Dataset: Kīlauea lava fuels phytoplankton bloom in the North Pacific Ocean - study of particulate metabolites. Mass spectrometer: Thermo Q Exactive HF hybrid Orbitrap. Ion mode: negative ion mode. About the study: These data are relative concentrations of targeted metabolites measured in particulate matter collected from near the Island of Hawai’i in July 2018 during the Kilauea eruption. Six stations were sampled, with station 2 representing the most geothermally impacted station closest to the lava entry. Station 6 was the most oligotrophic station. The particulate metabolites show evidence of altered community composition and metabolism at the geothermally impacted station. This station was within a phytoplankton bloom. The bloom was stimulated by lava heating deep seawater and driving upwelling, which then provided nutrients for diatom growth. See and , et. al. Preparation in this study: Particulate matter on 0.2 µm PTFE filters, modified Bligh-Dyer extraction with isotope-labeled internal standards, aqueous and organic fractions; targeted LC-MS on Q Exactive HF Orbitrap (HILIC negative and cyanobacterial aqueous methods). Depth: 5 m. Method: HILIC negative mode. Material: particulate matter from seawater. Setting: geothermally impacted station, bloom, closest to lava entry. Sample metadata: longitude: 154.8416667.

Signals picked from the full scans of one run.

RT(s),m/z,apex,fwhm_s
686,228.0701,9.4e4,39
688,227.7357,8.3e4,23
688,270.0663,5.7e4,29
688,223.7979,5.6e4,28
688,114.9006,4.3e4,10
688,61.0271,1.2e5,14
688,168.0147,5.5e4,6
689,127.0503,7.4e4,10
689,98.0236,5.4e4,19
689,136.9571,4.8e4,16
690,191.0557,2.4e5,9
690,89.0232,6.6e4,58
690,103.0390,5.2e4,15
691,85.0283,1.3e5,13
691,117.9276,6.0e4,11
692,114.9352,3.3e5,12
692,106.0399,3.2e5,4
692,129.0183,2.9e5,11
692,284.2681,8.6e4,42
692,212.8725,5.8e4,11
692,140.9647,4.4e4,25
693,61.1146,3.4e5,14
693,61.0358,1.1e5,36
693,61.0091,8.6e4,24
693,162.9759,6.6e4,8
693,211.2817,5.8e4,8
694,289.0421,5.4e4,8
695,60.9567,1.4e5,32
695,159.0656,1.0e5,12
695,129.0910,9.8e4,15
696,214.0806,1.9e5,45
696,321.0498,1.0e5,12
696,363.0790,1.0e5,10
696,152.9703,7.9e4,23
697,131.0453,8.7e4,8
697,227.0574,6.3e4,8
697,178.9448,5.3e4,11
698,60.8695,2.6e5,8
698,399.1552,2.0e5,8
698,96.9763,1.9e5,57
698,154.9467,1.8e5,24
698,178.0365,1.6e5,8
698,421.0359,1.3e5,6
698,210.9315,1.2e5,17
698,252.8843,1.2e5,28
698,411.0957,8.7e4,9
698,190.9182,6.9e4,15
698,257.9393,6.9e4,10
698,157.0501,6.1e4,7
698,137.9396,5.3e4,8
699,435.0739,3.0e5,6
699,208.9343,2.9e5,14
699,433.0758,2.8e5,6
699,375.1191,2.6e5,10
699,61.0169,1.7e5,9
699,423.0340,1.4e5,6
699,355.1539,9.4e4,10
699,87.0076,7.9e4,45
699,232.9247,7.1e4,23
699,147.0290,5.5e4,5
700,388.1231,2.1e5,9
700,286.9123,5.0e4,6
701,287.1250,6.9e4,6
701,270.0661,6.4e4,23
701,254.8822,1.2e5,26
701,331.1152,8.7e4,9
701,387.1152,8.5e4,9
701,77.9684,8.2e4,61
701,138.0188,6.4e4,33
701,161.9794,5.0e4,13
701,239.1132,4.0e4,5
703,134.9596,2.4e5,79
703,60.9745,8.5e4,20
703,61.0100,8.3e4,21
703,157.9972,8.0e4,17
703,78.9657,7.2e4,36
703,95.9790,2.7e5,61
703,226.9154,4.8e4,4
704,114.9352,2.9e5,24
705,60.9782,6.9e4,8
705,199.1698,5.7e4,39
706,96.9837,5.2e4,28
707,60.8694,2.8e5,6
708,147.0290,4.8e4,10
709,107.0352,2.7e5,7
709,103.0389,8.0e4,18
709,118.0402,7.7e4,10
710,133.9842,3.3e5,50
710,143.1069,1.5e5,47
710,60.9567,1.5e5,31
710,218.9698,6.0e4,18
711,208.9496,9.8e4,21
711,264.9432,8.6e4,31
712,61.0168,1.7e5,19
714,181.0473,7.9e4,9
714,175.0306,5.5e4,15
715,61.1146,3.4e5,11
715,60.8694,3.2e5,8
715,239.1402,6.0e4,4
715,211.2814,6.0e4,6
715,111.0189,5.2e4,15
715,150.9374,3.6e4,15
716,61.0083,9.6e4,31
716,228.0701,8.3e4,29
716,157.0002,4.2e4,8
718,155.9996,1.9e5,65
718,162.9761,7.4e4,21
718,98.0236,7.0e4,19
719,60.9776,7.6e4,12
719,252.8843,7.5e4,11
721,74.0236,1.3e5,6
721,178.9449,7.1e4,9
721,161.9793,5.4e4,13
722,60.8695,3.4e5,10
722,212.8725,6.1e4,17
723,126.9026,7.4e4,15
724,118.0403,9.9e4,8
725,138.0188,6.6e4,30
726,60.9667,1.6e5,8
726,190.9183,6.9e4,27
726,270.0661,6.3e4,13
726,346.0562,3.4e5,10
726,191.9752,1.8e5,39
726,254.0289,1.2e5,7
726,171.1384,9.4e4,45
727,61.0093,9.4e4,10
728,214.0803,1.9e5,18
728,139.0315,1.4e5,12
729,391.0217,1.4e5,13
729,222.9300,8.8e4,10
729,348.8813,5.9e4,17
730,130.9826,7.3e4,12
730,178.9447,6.4e4,7
730,95.9566,5.9e4,19
730,103.0390,5.7e4,6
731,61.0271,1.6e5,39
731,223.7981,6.8e4,34
731,87.0076,6.2e4,9
732,350.0449,7.0e4,6
733,257.9392,1.2e5,11
733,135.9817,9.8e4,12
734,61.0017,3.4e5,7
734,108.9364,2.8e5,74
734,60.9566,1.6e5,27
734,145.0500,1.4e5,8
735,267.0724,7.5e4,11
738,107.0352,2.2e5,7
738,109.0396,2.1e5,6
738,132.0558,1.2e5,12
738,194.9055,3.1e5,6
738,136.8907,2.6e5,4
739,61.0270,1.9e5,31
739,60.9744,6.5e4,6
739,89.0233,5.9e4,13
740,214.0802,2.1e5,12
740,259.9942,1.8e5,8
740,252.8843,1.2e5,9
740,219.9693,1.1e5,8
740,61.0097,8.2e4,10
740,259.0133,7.5e4,7
740,87.0076,6.1e4,6
740,129.0184,5.4e4,5
741,154.9466,2.7e5,8
741,214.0206,2.3e5,8
741,237.1245,2.1e5,13
741,208.9343,1.5e5,12
741,168.0146,1.3e5,6
741,60.9734,9.5e4,10
741,147.0422,9.5e4,5
741,355.0490,8.9e4,5
741,103.9978,7.0e4,28
742,205.9888,2.3e5,8
742,170.9962,1.6e5,15
742,61.0031,1.4e5,14
742,141.0005,1.1e5,18
742,232.9247,1.1e5,7
742,60.9794,8.4e4,15
742,168.0271,7.1e4,5
742,162.9762,6.0e4,16
742,261.9833,5.6e4,7
743,244.0164,3.5e5,8
743,315.0689,3.2e5,7
743,433.0760,2.6e5,8
743,302.0073,1.0e5,8
743,200.9859,8.9e4,4
743,173.9569,5.5e4,5
744,335.0987,1.0e5,4
744,223.7980,8.0e4,7
744,210.9316,7.1e4,13
745,435.0738,2.5e5,8
745,227.7319,1.2e5,35
745,84.0079,8.0e4,17
746,190.9183,6.6e4,15
747,61.0092,1.1e5,51
748,214.0797,1.6e5,6
748,388.1230,1.4e5,9
748,391.1234,2.6e5,11
748,399.1553,1.6e5,11
749,341.1093,1.5e5,11
749,227.7360,1.1e5,27
749,136.8908,7.5e4,14
749,214.8326,6.0e4,28
749,411.0955,5.2e4,7
750,60.8694,3.3e5,19
750,375.1191,3.0e5,9
750,355.1538,1.0e5,7
750,284.2680,9.6e4,43
750,61.0275,9.3e4,6
750,348.8813,6.8e4,6
750,212.8726,4.6e4,7
751,132.0557,3.5e5,7
751,91.0290,3.1e5,7
751,148.0509,2.3e5,8
751,118.0402,1.3e5,9
751,140.9647,8.1e4,55
751,138.0188,6.9e4,27
751,95.9567,4.9e4,7
752,61.1147,3.5e5,11
752,156.9960,4.0e4,6
753,114.9352,2.9e5,4
753,161.9793,7.1e4,12
753,157.0002,6.6e4,10
753,72.9919,5.9e4,13
753,87.0076,5.6e4,7
754,208.9406,8.4e4,44
754,78.9657,5.8e4,6
754,233.1545,4.1e4,10
755,135.9817,6.8e4,11
756,87.0440,1.7e5,50
756,147.0291,7.6e4,42
756,130.9827,7.0e4,20
756,115.0026,6.4e4,17
758,60.9769,7.5e4,12
758,98.0236,7.1e4,23
758,210.9382,5.7e4,6
759,88.0393,1.3e5,5
760,214.0802,2.0e5,32
760,172.0096,1.7e5,8
760,103.0390,5.8e4,6
760,170.8326,8.1e4,14
760,148.1123,6.2e4,17
761,131.0340,2.2e5,10
761,283.6296,6.8e4,106
762,102.0549,4.9e4,6
763,190.9183,6.4e4,6
764,60.9744,9.2e4,13
764,161.0448,7.5e4,10
764,164.9387,7.3e4,14
765,61.1147,3.3e5,12
765,60.8694,2.9e5,13
765,60.9740,1.1e5,33
765,84.0079,9.6e4,39
766,193.9727,6.3e4,6
766,224.9185,4.2e4,8
768,60.9666,1.2e5,12
768,222.9299,9.0e4,46
768,264.9432,7.7e4,37
768,218.9696,7.4e4,28
768,112.9845,6.5e4,35
768,129.0547,5.0e4,4
768,311.8974,4.9e4,6
771,110.9842,9.5e4,40
771,223.7980,7.5e4,34
771,87.0076,6.4e4,21
771,157.0004,5.7e4,10
772,104.9852,1.1e5,118
772,306.0502,7.4e4,10
772,157.9970,6.4e4,7
772,112.9982,5.9e4,32
772,350.8675,1.6e5,34
772,168.9245,7.4e4,21
774,61.0270,1.6e5,20
774,129.0911,9.3e4,78
775,228.0700,9.4e4,47
775,310.8981,9.1e4,6
775,103.0389,7.5e4,43
775,190.9182,7.3e4,12
776,60.8694,3.3e5,5
776,157.0150,2.7e5,64
776,61.0359,1.5e5,59
776,162.9761,7.7e4,24
776,154.9467,6.0e4,12
776,102.0549,4.7e4,10
777,117.0397,2.1e5,204
777,170.9961,7.1e4,15
778,160.9785,2.1e5,62
778,89.0232,7.7e4,39
779,157.9972,6.9e4,11
779,129.0183,6.0e4,13
780,60.9824,3.8e5,7
781,61.0094,7.5e4,16
781,224.9184,5.7e4,9
782,301.1634,7.5e4,10
783,227.7339,1.1e5,28
783,60.9785,8.5e4,6
783,161.0236,6.1e4,6
784,107.0352,3.8e5,7
784,61.1146,3.7e5,11
784,132.0557,3.5e5,6
784,109.0397,1.5e5,10
784,91.0290,1.4e5,7
784,102.0265,1.3e5,6
784,208.9496,1.2e5,26
784,193.9728,6.9e4,8
784,60.8695,3.4e5,10
784,73.0283,3.3e5,9
784,120.0371,1.7e5,6
784,99.0076,7.3e4,6
785,149.9618,1.3e5,41
785,76.9969,6.7e4,10
785,136.0507,4.7e4,6
786,147.0290,1.5e5,8
786,606.0751,1.5e5,8
786,61.0039,1.0e5,31
786,60.9666,9.9e4,6
786,161.9793,8.6e4,10
786,122.9509,7.0e4,10
786,284.2680,6.6e4,14
786,211.2818,4.9e4,6
787,61.1147,3.4e5,5
788,60.9739,9.9e4,39
788,421.0759,7.9e4,7
788,164.9388,7.6e4,19
789,115.0754,2.2e5,198
789,323.0289,1.7e5,11
789,61.0270,1.4e5,29
791,61.0165,7.5e4,8
791,111.0189,7.1e4,10
791,129.0547,5.6e4,7
792,61.1146,3.6e5,9
792,60.8695,3.2e5,8
792,348.8813,7.6e4,6
793,103.9978,6.0e4,8
794,127.8963,2.1e5,65
794,167.9966,1.3e5,6
794,154.9467,8.9e4,18
795,192.9719,2.3e5,119
795,171.0154,3.4e5,9
795,101.0233,3.4e5,10
795,276.9886,3.0e5,8
795,135.9817,8.9e4,30
795,87.0076,7.7e4,14
796,157.0150,3.4e5,87
796,83.0239,3.3e5,6
796,109.0396,2.6e5,4
796,210.0592,2.3e5,27
796,179.0556,1.4e5,6
796,98.0236,1.1e5,24
796,168.9243,7.1e4,7
797,61.0095,1.0e5,27
797,157.9971,6.5e4,6
798,93.0334,2.5e5,6
799,214.0801,2.6e5,55
799,92.0494,1.8e5,39
799,212.8345,7.8e4,39
800,101.0597,1.4e5,18
800,208.9408,7.5e4,9
801,206.9521,3.2e5,120
801,158.0075,2.4e5,74
801,130.9827,8.2e4,41
801,112.9845,7.5e4,32
802,93.0334,2.4e5,59
802,133.0174,9.0e4,29
802,115.0026,8.4e4,4
802,85.0283,6.2e4,11
803,60.8694,3.1e5,6
803,199.1699,7.5e4,6
804,114.9351,3.7e5,6
804,280.0070,8.0e4,6
805,211.2817,7.8e4,19
805,348.8812,7.0e4,9
806,162.9760,6.9e4,10
807,214.0813,2.3e5,6
807,230.9546,4.9e4,8
808,114.9351,3.8e5,5
808,60.9566,1.5e5,30
808,61.0098,1.2e5,14
808,61.0367,7.9e4,12
809,215.0740,3.4e5,131
810,212.8724,6.9e4,10
811,107.0352,2.8e5,10
811,132.0558,2.1e5,10
811,161.9794,6.7e4,6
814,112.9221,8.6e4,31
815,61.0098,8.6e4,13
815,263.9120,7.7e4,16
815,84.0079,6.4e4,27
815,250.9631,5.8e4,7
817,218.9696,7.5e4,7
817,112.9846,6.9e4,10
819,103.0390,8.0e4,33
819,135.9817,8.0e4,20
819,121.0284,2.7e5,17
819,250.9222,1.1e5,15
820,256.2365,1.1e5,17
820,78.9579,5.4e4,7
821,85.0283,7.5e4,18
822,60.8694,3.5e5,17
822,609.1774,1.8e5,13
822,283.6295,7.7e4,87
